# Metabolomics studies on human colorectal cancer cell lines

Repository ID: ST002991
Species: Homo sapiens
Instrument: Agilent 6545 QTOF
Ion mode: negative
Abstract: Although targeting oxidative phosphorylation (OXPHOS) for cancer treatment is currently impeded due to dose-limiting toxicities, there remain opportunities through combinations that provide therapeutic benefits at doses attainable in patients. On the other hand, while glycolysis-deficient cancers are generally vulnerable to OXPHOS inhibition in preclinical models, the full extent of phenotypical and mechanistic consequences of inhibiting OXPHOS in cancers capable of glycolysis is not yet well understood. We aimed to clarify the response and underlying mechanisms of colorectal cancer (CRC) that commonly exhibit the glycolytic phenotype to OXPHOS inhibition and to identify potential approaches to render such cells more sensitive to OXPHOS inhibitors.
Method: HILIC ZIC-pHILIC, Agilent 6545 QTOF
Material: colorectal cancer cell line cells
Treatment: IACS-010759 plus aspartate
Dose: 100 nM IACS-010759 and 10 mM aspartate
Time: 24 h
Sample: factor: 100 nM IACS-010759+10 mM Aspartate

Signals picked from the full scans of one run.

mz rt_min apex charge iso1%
60.994 17.76 7.5e3 - -
214.913 17.76 2.3e3 - -
400.890 17.77 3.5e3 - -
168.990 17.77 2.6e3 - -
147.045 17.80 8.8e3 - -
117.019 17.80 8.0e3 - -
117.033 17.81 4.1e3 - -
61.004 17.82 3.6e3 - -
302.927 17.82 1.9e3 - -
129.019 17.84 4.6e3 - -
156.945 17.84 4.0e3 - -
174.957 17.89 7.9e3 - -
400.890 17.90 4.4e3 - -
174.971 17.90 3.9e3 - -
337.928 17.90 3.5e3 - -
228.949 17.91 5.0e3 - -
120.053 17.92 4.2e3 - -
156.960 17.92 2.2e3 - -
111.001 17.94 2.1e3 - -
546.822 17.96 2.6e3 - -
233.942 17.96 2.3e3 - -
603.983 17.96 1.9e3 - -
234.940 17.99 2.1e3 - -
506.830 18.02 3.4e3 - -
229.011 18.02 2.0e3 - -
400.867 18.03 8.1e3 - -
440.861 18.03 5.5e3 - -
560.899 18.03 5.3e3 - -
74.036 18.03 3.4e3 - -
824.720 18.03 2.6e3 - -
277.999 18.03 1.9e3 - -
74.026 18.05 5.7e3 - -
440.883 18.05 3.2e3 - -
257.925 18.05 2.3e3 - -
174.971 18.08 3.1e3 - -
331.000 18.08 2.1e3 - -
231.059 18.09 2.8e3 - -
352.097 18.09 2.5e3 - -
306.097 18.09 2.3e3 - -
189.013 18.10 3.5e3 - -
189.031 18.10 3.0e3 - -
197.975 18.10 2.1e3 - -
417.094 18.13 2.5e3 - -
188.017 18.13 2.4e3 - -
162.960 18.14 3.5e3 - -
612.793 18.14 2.6e3 - -
188.956 18.17 6.6e3 - -
294.921 18.17 5.7e3 - -
242.980 18.17 1.9e3 - -
560.898 18.18 4.5e3 - -
334.916 18.18 4.3e3 - -
82.976 18.18 2.9e3 - -
144.975 18.19 3.1e3 - -
400.890 18.20 4.0e3 - -
156.959 18.20 2.4e3 - -
294.923 18.28 5.2e3 - -
257.929 18.28 2.3e3 - -
440.885 18.28 2.3e3 - -
199.954 18.28 2.1e3 - -
101.025 18.34 3.4e3 - -
231.004 18.34 2.2e3 - -
145.014 18.36 2.4e3 - -
156.948 18.37 3.9e3 - -
259.022 18.38 2.8e3 - -
120.053 18.39 4.3e3 - -
234.924 18.39 3.6e3 - -
281.002 18.39 2.5e3 - -
444.995 18.40 1.9e3 - -
103.004 18.43 2.1e3 - -
417.095 18.44 2.5e3 - -
331.001 18.44 2.0e3 - -
394.997 18.45 2.3e3 - -
78.960 18.46 8.5e3 - -
310.900 18.47 2.9e3 - -
549.974 18.47 2.4e3 - -
527.969 18.48 8.2e3 - -
134.046 18.48 5.2e3 - -
337.926 18.49 2.9e3 - -
90.022 18.49 1.9e3 - -
345.000 18.49 1.9e3 - -
549.949 18.51 4.5e3 - -
571.931 18.51 2.7e3 - -
134.061 18.51 2.5e3 - -
494.994 18.51 1.8e3 - -
111.005 18.52 1.9e3 - -
257.925 18.53 2.7e3 - -
220.936 18.53 2.2e3 - -
257.941 18.53 2.0e3 - -
426.019 18.54 1.9e3 - -
333.058 18.55 7.1e3 1 20
168.991 18.55 5.0e3 - -
333.079 18.55 3.7e3 - -
169.007 18.55 3.0e3 - -
440.882 18.58 2.3e3 - -
120.053 18.60 3.6e3 - -
257.929 18.60 2.2e3 - -
259.925 18.63 1.9e3 - -
544.960 18.64 2.3e3 1 33
235.991 18.65 2.9e3 - -
136.985 18.69 2.5e3 - -
